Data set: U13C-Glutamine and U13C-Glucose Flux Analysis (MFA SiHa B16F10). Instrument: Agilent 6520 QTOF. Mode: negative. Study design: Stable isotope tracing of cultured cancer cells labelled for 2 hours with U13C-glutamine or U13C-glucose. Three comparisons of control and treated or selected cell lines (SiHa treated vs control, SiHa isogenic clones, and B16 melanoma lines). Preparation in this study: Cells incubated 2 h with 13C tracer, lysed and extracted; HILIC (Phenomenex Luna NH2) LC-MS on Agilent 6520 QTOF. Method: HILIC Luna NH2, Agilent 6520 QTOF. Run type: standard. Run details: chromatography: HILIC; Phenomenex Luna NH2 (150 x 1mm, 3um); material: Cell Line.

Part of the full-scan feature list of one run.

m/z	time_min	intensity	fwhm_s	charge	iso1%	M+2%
379.909	25.83	1.6e3	73	-	-	-
314.882	25.83	1.5e3	24	-	-	-
538.806	25.83	1.0e3	31	-	-	-
210.927	25.83	9.3e2	8	-	-	-
1041.042	25.83	7.9e2	18	-	-	-
382.903	25.83	7.9e2	28	-	-	-
157.124	25.83	7.6e2	38	-	-	-
334.146	25.83	7.5e2	45	-	-	-
273.884	25.85	1.3e3	17	-	-	-
152.933	25.85	7.1e2	14	-	-	-
555.812	25.86	8.0e2	54	-	-	-
716.760	25.88	1.4e3	133	-	-	-
733.769	25.88	1.3e3	79	-	-	-
374.855	25.88	9.3e2	21	-	-	-
332.884	25.91	1.1e3	12	-	-	-
177.040	25.91	1.1e3	6	-	-	-
804.768	25.91	1.1e3	69	-	-	-
787.758	25.91	8.6e2	34	-	-	-
152.930	25.91	8.3e2	17	-	-	-
812.748	25.93	1.1e3	216	-	-	-
330.997	25.93	1.0e3	67	-	-	-
654.753	25.93	9.2e2	17	-	-	-
208.933	25.93	8.5e2	10	-	-	-
460.829	25.93	7.2e2	89	-	-	-
285.095	25.95	1.1e3	15	-	-	-
381.908	25.95	7.3e2	6	-	-	-
313.898	25.96	7.3e2	8	-	-	-
208.936	25.98	9.8e2	71	-	-	-
613.786	26.00	1.4e3	148	-	-	-
286.913	26.00	1.2e3	53	-	-	-
376.856	26.00	8.5e2	7	-	-	-
459.830	26.01	1.5e3	73	-	-	-
604.807	26.01	9.1e2	8	-	-	-
673.776	26.01	7.9e2	14	-	-	-
709.776	26.01	7.9e2	29	-	-	-
628.748	26.01	7.0e2	35	-	-	-
150.935	26.03	1.1e3	63	-	-	-
736.770	26.03	1.1e3	36	-	-	-
702.799	26.03	9.7e2	34	-	-	-
576.829	26.03	7.7e2	8	-	-	-
332.886	26.05	1.0e3	11	-	-	-
648.809	26.05	9.2e2	161	-	-	-
202.056	26.05	7.1e2	6	-	-	-
478.843	26.06	1.3e3	10	-	-	-
210.923	26.06	1.0e3	30	-	-	-
428.835	26.06	7.3e2	14	1	45	-
674.792	26.08	1.2e3	30	-	-	-
865.737	26.08	8.6e2	81	-	-	-
582.814	26.08	8.4e2	39	-	-	-
727.786	26.08	8.2e2	41	-	-	-
632.794	26.08	8.0e2	77	-	-	-
538.806	26.10	1.0e3	61	-	-	-
664.780	26.10	7.5e2	45	-	-	-
698.757	26.11	9.1e2	7	-	-	-
593.780	26.13	1.1e3	128	-	-	-
350.909	26.13	9.8e2	10	-	-	-
196.993	26.13	9.5e2	41	-	-	-
376.859	26.13	7.8e2	35	-	-	-
233.044	26.16	1.3e3	36	-	-	-
285.098	26.16	1.2e3	34	-	-	-
175.957	26.16	9.3e2	69	-	-	-
428.839	26.16	8.6e2	47	-	-	-
624.826	26.16	8.3e2	10	-	-	-
543.842	26.16	8.3e2	10	-	-	-
605.994	26.18	1.5e3	6	-	-	-
318.146	26.18	7.9e2	13	-	-	-
273.884	26.20	1.4e3	21	-	-	-
192.909	26.20	1.0e3	31	-	-	-
345.013	26.20	8.4e2	62	-	-	-
611.790	26.21	8.7e2	56	-	-	-
198.952	26.21	7.6e2	12	-	-	-
276.881	26.23	1.6e3	69	-	-	-
264.007	26.23	1.5e3	120	-	-	-
193.056	26.23	1.1e3	74	-	-	-
291.101	26.23	8.6e2	14	-	-	-
423.277	26.23	8.2e2	11	-	-	-
293.043	26.23	8.0e2	33	-	-	-
715.760	26.23	7.5e2	90	-	-	-
350.862	26.25	1.6e3	68	-	-	-
551.816	26.25	1.6e3	53	-	-	-
273.881	26.25	1.4e3	9	-	-	-
690.762	26.25	1.1e3	71	1	57	-
631.796	26.25	8.2e2	86	-	-	-
604.814	26.25	8.0e2	38	-	-	-
438.886	26.25	7.4e2	36	-	-	-
794.736	26.25	7.3e2	71	-	-	-
270.883	26.26	9.8e2	24	-	-	-
717.764	26.26	8.7e2	27	1	71	-
840.748	26.26	7.6e2	14	-	-	-
890.728	26.26	7.2e2	51	-	-	-
544.849	26.28	1.1e3	10	1	34	-
725.789	26.28	7.3e2	52	-	-	-
630.795	26.30	1.7e3	66	-	-	-
674.796	26.30	1.0e3	9	-	-	-
422.862	26.30	9.2e2	18	-	-	-
210.925	26.30	9.1e2	16	-	-	-
621.828	26.31	1.3e3	13	-	-	-
598.817	26.31	1.2e3	8	1	37	-
254.958	26.31	1.1e3	9	-	-	-
192.911	26.31	9.9e2	26	-	-	-
516.815	26.33	1.6e3	24	-	-	-
614.785	26.33	1.2e3	111	1	42	-
708.775	26.33	1.1e3	37	-	-	-
733.770	26.33	9.6e2	34	-	-	-
381.907	26.33	9.1e2	34	-	-	-
320.887	26.35	1.4e3	104	-	-	-
805.771	26.35	7.5e2	33	-	-	-
717.758	26.36	7.8e2	20	-	-	-
400.863	26.38	1.4e3	131	-	-	-
726.783	26.38	1.2e3	22	-	-	-
538.944	26.38	9.0e2	42	-	-	-
555.816	26.38	7.8e2	36	-	-	-
157.122	26.38	7.6e2	5	-	-	-
544.844	26.40	1.1e3	35	-	-	-
820.736	26.40	7.6e2	79	-	-	-
632.792	26.40	7.6e2	29	-	-	-
736.769	26.41	9.0e2	36	-	-	-
233.041	26.43	1.4e3	6	-	-	-
674.788	26.43	1.1e3	54	-	-	-
516.851	26.43	1.0e3	11	-	-	-
813.745	26.43	8.1e2	73	-	-	-
193.056	26.45	1.2e3	37	-	-	-
664.783	26.45	8.2e2	21	1	51	-
709.771	26.45	7.2e2	33	-	-	-
562.820	26.46	8.8e2	16	-	-	-
576.820	26.46	8.7e2	38	-	-	-
362.898	26.48	9.8e2	52	-	-	-
198.954	26.48	8.6e2	46	-	-	-
702.798	26.48	8.3e2	41	-	-	-
235.921	26.48	7.6e2	25	-	-	-
340.893	26.50	1.2e3	36	-	-	-
742.762	26.50	1.1e3	8	-	-	-
654.750	26.50	8.7e2	10	-	-	-
276.927	26.51	1.2e3	50	-	-	-
432.263	26.51	7.1e2	24	-	-	-
98.953	26.53	1.1e3	27	-	-	-
598.821	26.53	1.0e3	9	-	-	-
176.979	26.53	1.0e3	11	-	-	-
698.761	26.53	9.1e2	31	-	-	-
210.922	26.53	7.0e2	8	-	-	-
350.911	26.55	1.1e3	16	-	-	-
150.937	26.55	1.1e3	14	-	-	-
254.959	26.55	9.0e2	7	-	-	-
659.790	26.55	8.4e2	18	-	-	-
582.810	26.55	7.8e2	11	-	-	-
261.131	26.55	7.7e2	24	-	-	-
715.764	26.55	7.1e2	18	-	-	-
508.813	26.56	8.1e2	56	-	-	-
159.893	26.56	7.8e2	32	-	-	-
741.759	26.56	7.6e2	40	-	-	-
561.813	26.58	1.3e3	62	-	-	-
208.936	26.58	1.3e3	31	-	-	-
582.815	26.58	7.4e2	18	-	-	-
503.839	26.58	7.2e2	25	-	-	-
777.773	26.58	7.2e2	6	-	-	-
597.818	26.60	1.5e3	53	-	-	-
742.752	26.60	8.9e2	6	-	-	-
598.812	26.60	7.9e2	7	-	-	-
273.887	26.61	1.2e3	30	-	-	-
265.005	26.61	8.8e2	31	-	-	-
882.743	26.61	7.4e2	26	-	-	-
317.891	26.63	1.5e3	27	-	-	-
314.884	26.63	1.4e3	23	-	-	-
350.115	26.63	1.0e3	13	-	-	-
735.773	26.63	1.0e3	19	-	-	-
624.817	26.63	8.4e2	43	-	-	-
362.894	26.63	7.5e2	14	-	-	-
168.963	26.65	1.3e3	22	-	-	-
684.790	26.65	8.0e2	11	-	-	-
319.889	26.66	1.6e3	189	-	-	-
630.793	26.66	1.4e3	13	-	-	-
332.888	26.66	1.0e3	12	-	-	-
374.861	26.66	7.9e2	10	-	-	-
291.104	26.66	7.9e2	8	-	-	-
673.765	26.66	7.6e2	8	-	-	-
438.889	26.66	7.5e2	28	-	-	-
317.894	26.68	1.4e3	79	-	-	-
562.823	26.68	7.2e2	6	-	-	-
313.900	26.70	8.3e2	42	-	-	-
613.787	26.71	1.4e3	39	-	-	-
146.029	26.71	1.1e3	32	-	-	-
202.056	26.71	7.9e2	33	-	-	-
742.759	26.71	7.6e2	8	-	-	-
275.108	26.73	1.5e3	139	-	-	-
492.802	26.73	1.4e3	83	-	-	-
192.908	26.73	1.0e3	13	-	-	-
283.263	26.73	9.2e2	14	-	-	-
422.866	26.73	7.6e2	18	-	-	-
350.110	26.73	7.5e2	11	-	-	-
350.866	26.75	1.3e3	14	-	-	-
177.040	26.75	1.3e3	47	-	-	-
514.947	26.75	1.3e3	84	-	-	-
494.936	26.75	7.4e2	14	-	-	-
373.870	26.76	8.4e2	12	-	-	-
293.106	26.76	8.0e2	7	-	-	-
516.808	26.78	1.4e3	15	-	-	-
340.895	26.78	1.4e3	23	-	-	-
175.956	26.78	1.0e3	18	-	-	-
592.322	26.78	9.0e2	9	-	-	-
489.284	26.78	8.8e2	6	-	-	-
